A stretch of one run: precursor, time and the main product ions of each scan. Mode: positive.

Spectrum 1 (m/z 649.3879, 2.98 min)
100.0826 0.25
168.0783 0.17
178.0634 0.11
182.1338 0.27
210.1303 0.87
211.1342 0.13
220.1492 0.20
232.1142 0.22
239.0370 1.00
250.1279 0.40
252.0703 0.28
264.1450 0.13
276.1053 0.19
365.1488 0.15
366.1444 0.46
367.1477 0.14
376.1674 0.36
377.2328 0.15
397.1766 0.26
419.2816 0.28
434.2640 0.14
447.2774 0.12
493.2446 0.19
532.3574 0.14
576.3599 0.23
630.3701 0.35
631.3782 0.16
649.3868 0.53

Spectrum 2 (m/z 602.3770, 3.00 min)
100.0832 0.02
210.1319 0.07
232.1153 0.02
248.1110 0.26
249.1132 0.03
262.1284 0.07
348.1691 0.60
349.1735 0.11
350.1772 0.02
362.1867 0.06
363.1888 0.01
475.2745 0.18
476.2791 0.05
488.3074 0.02
602.3773 1.00

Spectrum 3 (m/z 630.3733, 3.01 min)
96.0140 0.04
100.0825 0.08
138.1042 0.03
156.1169 0.09
168.0808 0.03
182.1355 0.10
183.1403 0.03
196.0781 0.05
210.1315 0.91
211.1343 0.35
225.0599 0.07
232.1154 0.08
239.0368 0.17
276.1095 0.06
324.1899 0.05
352.1648 0.09
366.1473 0.16
376.1656 0.08
380.1561 0.03
406.2486 0.08
407.2534 0.03
477.2652 0.03
479.2698 0.04
491.3040 0.03
493.2511 0.15
494.2541 0.04
503.2790 0.04
630.3734 1.00

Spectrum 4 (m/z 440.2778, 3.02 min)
79.0219 0.02
86.9950 0.02
91.0238 0.02
93.0391 0.03
96.9818 0.02
98.9973 0.17
101.0306 0.31
102.0339 0.02
113.0148 0.02
119.0590 0.02
121.0745 0.03
135.0926 0.06
145.0776 0.08
163.0899 0.10
179.0692 0.04
184.0959 0.07
197.0808 0.05
224.1307 0.05
255.1276 0.02
322.2091 0.18
323.2129 0.05
340.2211 0.41
341.2244 0.10
342.2200 0.04
380.2539 0.18
381.2579 0.05
398.2656 0.02
440.2779 1.00

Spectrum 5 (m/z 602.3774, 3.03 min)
210.1308 0.05
232.1150 0.01
248.1110 0.22
249.1143 0.04
250.1246 0.01
262.1273 0.07
348.1694 0.47
349.1727 0.09
350.1756 0.01
362.1857 0.09
363.1890 0.02
377.2334 0.01
475.2743 0.16
476.2769 0.04
488.3061 0.01
602.3770 1.00

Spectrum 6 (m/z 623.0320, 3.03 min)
210.1319 0.06
269.9234 0.04
289.9318 0.07
329.9493 0.05
331.9444 0.10
351.9507 0.08
353.9478 0.04
393.9641 0.19
413.9709 0.11
415.9659 0.12
455.9832 0.14
457.9773 0.05
475.9895 0.21
477.9857 0.30
478.9872 0.04
540.0039 0.85
541.0059 0.09
558.0148 0.28
623.0316 1.00

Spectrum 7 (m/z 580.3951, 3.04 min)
100.0829 0.02
196.1145 0.26
197.1177 0.04
210.1313 1.00
211.1346 0.14

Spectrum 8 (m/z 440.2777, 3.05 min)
86.9956 0.03
93.0405 0.02
96.9807 0.02
98.9973 0.16
100.0000 0.02
101.0309 0.31
102.0348 0.02
107.0567 0.02
113.0146 0.02
119.0584 0.03
121.0753 0.03
135.0916 0.08
145.0774 0.09
163.0903 0.10
179.0681 0.03
184.0956 0.07
197.0802 0.06
224.1301 0.05
322.2092 0.16
323.2139 0.04
340.2212 0.42
341.2236 0.09
342.2181 0.03
380.2540 0.18
381.2558 0.05
382.2553 0.02
398.2661 0.03
440.2772 1.00

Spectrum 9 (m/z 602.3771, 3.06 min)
120.0157 0.01
166.1014 0.01
183.0432 0.01
210.1317 0.04
232.1145 0.02
248.1110 0.20
249.1141 0.03
262.1276 0.09
263.1307 0.01
306.1225 0.01
348.1696 0.39
349.1721 0.08
350.1758 0.01
362.1857 0.15
363.1893 0.03
377.2354 0.01
475.2743 0.16
476.2772 0.05
488.3075 0.01
489.2945 0.01
602.3770 1.00

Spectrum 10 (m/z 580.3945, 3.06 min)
100.0831 0.03
166.0649 0.03
196.1146 0.36
197.1178 0.05
210.1313 1.00
211.1344 0.14
226.1273 0.02

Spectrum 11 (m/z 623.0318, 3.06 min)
210.1313 0.04
289.9305 0.05
331.9440 0.09
351.9512 0.06
353.9467 0.04
393.9636 0.17
413.9712 0.11
415.9664 0.11
455.9836 0.15
457.9796 0.04
475.9898 0.16
477.9860 0.32
478.9857 0.04
540.0038 0.84
541.0073 0.11
558.0148 0.29
623.0317 1.00

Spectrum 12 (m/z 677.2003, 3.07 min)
115.9894 0.19
121.0747 0.64
140.0293 0.18
154.0455 0.22
157.0551 0.32
197.0558 0.66
198.0395 1.00
199.0426 0.11
210.1308 0.27
215.0676 0.74
225.0527 0.46
243.0642 0.31
310.1471 0.15
399.1431 0.38
401.1390 0.11
427.1404 0.28
435.1210 0.33
437.1208 0.23
439.1417 0.83
440.1453 0.17
457.1523 0.76
458.1562 0.20
463.1162 0.21
465.1157 0.13
641.2255 0.50
642.2272 0.19
643.2206 0.22
677.1995 0.64

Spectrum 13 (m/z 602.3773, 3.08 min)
100.0831 0.01
180.1189 0.01
183.0431 0.01
196.1158 0.01
206.0614 0.01
210.1317 0.04
232.1154 0.01
248.1109 0.17
249.1146 0.02
262.1278 0.15
263.1311 0.02
306.1187 0.01
348.1693 0.35
349.1734 0.07
362.1858 0.28
363.1894 0.05
364.1899 0.01
377.2324 0.01
475.2738 0.16
476.2775 0.05
477.2781 0.01
488.3054 0.01
489.2980 0.01
602.3769 1.00

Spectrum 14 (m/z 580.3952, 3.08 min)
100.0829 0.02
166.0641 0.02
196.1145 0.60
197.1179 0.08
210.1313 1.00
211.1347 0.15

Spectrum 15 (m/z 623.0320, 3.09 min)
210.1314 0.04
287.9347 0.04
289.9319 0.06
331.9445 0.10
351.9508 0.06
353.9478 0.04
393.9629 0.20
395.9584 0.04
413.9714 0.14
415.9662 0.12
455.9827 0.16
457.9797 0.05
475.9896 0.19
477.9856 0.34
478.9858 0.04
540.0039 0.85
541.0065 0.09
558.0154 0.29
623.0320 1.00

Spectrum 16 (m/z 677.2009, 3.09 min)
115.9892 0.22
121.0752 0.48
140.0293 0.16
157.0551 0.35
185.0546 0.14
193.0355 0.17
197.0561 0.67
198.0399 1.00
210.1307 0.44
215.0671 0.81
225.0528 0.64
243.0650 0.36
310.1446 0.19
399.1442 0.48
427.1401 0.35
429.1374 0.16
435.1203 0.37
437.1182 0.36
439.1426 0.90
440.1435 0.19
457.1538 0.85
458.1555 0.19
463.1160 0.22
465.1161 0.18
641.2233 0.44
642.2266 0.17
643.2189 0.24
677.2006 0.79

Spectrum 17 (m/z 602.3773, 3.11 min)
183.0430 0.01
196.1149 0.02
206.0612 0.01
210.1312 0.04
218.0991 0.01
232.1149 0.01
248.1111 0.14
249.1153 0.02
262.1277 0.22
263.1325 0.03
306.1196 0.01
348.1695 0.25
349.1734 0.05
362.1857 0.37
363.1894 0.08
364.1931 0.01
475.2744 0.19
476.2764 0.05
488.3073 0.02
489.2911 0.01
602.3770 1.00

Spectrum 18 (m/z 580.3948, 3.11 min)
166.0652 0.03
196.1145 0.92
197.1179 0.12
210.1313 1.00
211.1348 0.13
240.1443 0.03

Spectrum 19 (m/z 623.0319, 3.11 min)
289.9311 0.05
331.9448 0.08
351.9518 0.06
353.9479 0.04
393.9632 0.17
413.9705 0.13
415.9661 0.10
455.9827 0.17
457.9797 0.04
475.9897 0.19
477.9858 0.31
540.0038 0.81
541.0064 0.09
558.0153 0.28
623.0312 1.00

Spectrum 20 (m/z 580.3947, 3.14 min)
166.0647 0.03
196.1147 1.00
197.1182 0.13
210.1313 0.70
211.1345 0.11
240.1451 0.03

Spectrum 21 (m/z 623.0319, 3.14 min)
289.9321 0.05
331.9444 0.09
333.9397 0.03
351.9516 0.06
353.9471 0.04
393.9633 0.18
413.9711 0.11
415.9659 0.11
455.9832 0.17
457.9799 0.05
475.9896 0.18
477.9856 0.32
540.0041 0.85
541.0064 0.08
558.0151 0.27
623.0316 1.00

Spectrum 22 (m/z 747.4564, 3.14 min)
139.0877 0.02
158.0951 0.09
164.0852 0.07
168.0805 0.12
186.0930 0.15
257.1723 0.03
278.1630 0.04
288.1473 1.00
289.1506 0.18
300.1686 0.13
301.1719 0.02
306.1587 0.06
347.2096 0.04
460.2966 0.07
461.2984 0.02
491.2723 0.08
492.2726 0.02
729.4452 0.05
747.4547 0.05

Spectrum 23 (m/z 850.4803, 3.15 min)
399.1265 0.01
412.1634 0.01
444.1916 0.01
466.1743 0.01
484.1849 0.05
485.1874 0.01
571.2944 0.01
593.2767 0.10
594.2806 0.03
595.2777 0.01
611.2870 0.03
612.2928 0.01
696.3433 0.04
697.3454 0.02
698.3396 0.01
747.4142 0.01
850.4802 1.00

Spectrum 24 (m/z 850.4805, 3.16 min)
399.1298 0.01
412.1619 0.01
444.1918 0.01
466.1729 0.01
484.1843 0.05
485.1894 0.01
571.2928 0.01
593.2773 0.10
594.2811 0.03
595.2797 0.01
611.2885 0.03
612.2935 0.01
696.3427 0.04
697.3464 0.01
850.4796 1.00

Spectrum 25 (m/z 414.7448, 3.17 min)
98.9967 0.07
100.0829 1.00
101.0873 0.09
104.0420 0.49
121.0386 0.30
126.9959 0.11
135.0560 0.05
137.1080 0.38
138.1110 0.05
150.0679 0.13
154.0452 0.11
155.1207 0.07
182.0437 0.77
182.0972 0.13
183.0471 0.06
184.0388 0.04
189.1032 0.06
231.1535 0.05
258.1923 0.23
259.1968 0.05
264.1087 0.06
276.0920 0.05
331.1371 0.54
332.1419 0.14
343.2493 0.08
359.1335 0.45
360.1368 0.09
385.2976 0.15

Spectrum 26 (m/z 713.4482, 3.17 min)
210.1316 0.04
211.1343 0.01
262.1274 0.02
280.1021 0.01
303.1206 0.01
359.1863 0.21
360.1886 0.06
361.1966 0.01
403.1748 0.01
459.2423 0.22
460.2457 0.06
461.2507 0.02
586.3458 0.07
587.3483 0.03
588.3514 0.01
599.3770 0.01
713.4476 1.00

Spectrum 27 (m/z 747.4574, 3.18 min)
139.0868 0.03
158.0952 0.09
164.0856 0.06
168.0809 0.12
169.0834 0.02
186.0934 0.18
257.1712 0.03
278.1606 0.04
288.1475 1.00
289.1505 0.19
300.1692 0.13
306.1593 0.06
347.2087 0.05
460.2959 0.08
461.2991 0.03
491.2720 0.06
492.2763 0.03
729.4477 0.05
745.4745 0.07
747.4597 0.05

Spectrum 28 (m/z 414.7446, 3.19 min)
98.9972 0.07
100.0830 1.00
101.0860 0.06
102.0263 0.05
104.0420 0.47
121.0383 0.31
126.9959 0.13
135.0551 0.07
137.1078 0.37
138.1113 0.05
150.0680 0.11
154.0458 0.11
182.0433 0.77
182.0979 0.17
183.0468 0.10
189.1039 0.07
213.1425 0.05
231.1555 0.07
258.1920 0.26
259.1963 0.04
264.1097 0.09
276.0925 0.07
331.1375 0.60
332.1419 0.15
343.2487 0.09
359.1336 0.51
360.1373 0.13
385.2993 0.14

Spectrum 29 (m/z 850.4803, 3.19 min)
399.1295 0.01
412.1602 0.01
444.1915 0.01
466.1744 0.01
484.1848 0.05
485.1851 0.01
571.2953 0.01
593.2769 0.10
594.2795 0.04
595.2791 0.01
611.2872 0.03
612.2924 0.01
696.3426 0.03
697.3463 0.02
850.4800 1.00

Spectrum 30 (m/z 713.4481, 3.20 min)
210.1311 0.04
211.1365 0.01
262.1284 0.02
280.1035 0.01
303.1188 0.01
359.1858 0.23
360.1885 0.05
361.1941 0.01
377.2319 0.01
403.1775 0.01
459.2421 0.23
460.2459 0.06
461.2522 0.01
530.2835 0.01
586.3471 0.08
587.3495 0.02
599.3775 0.01
713.4480 1.00

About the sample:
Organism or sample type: Moorena bouillonii
Acquired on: impact HD
Study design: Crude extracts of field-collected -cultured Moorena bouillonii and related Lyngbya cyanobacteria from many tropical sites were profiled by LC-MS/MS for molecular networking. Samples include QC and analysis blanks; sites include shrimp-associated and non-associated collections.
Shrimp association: shrimp
Latitude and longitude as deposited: 5.88 N, 162.10 W
Material: cyanobacterial biomass
Extract: dichloromethane-methanol (2:1)
Setting: Palmyra Atoll
Title: Moorena bouillonii extracts
Tags: Cyanobacterium, Moorena bouillonii
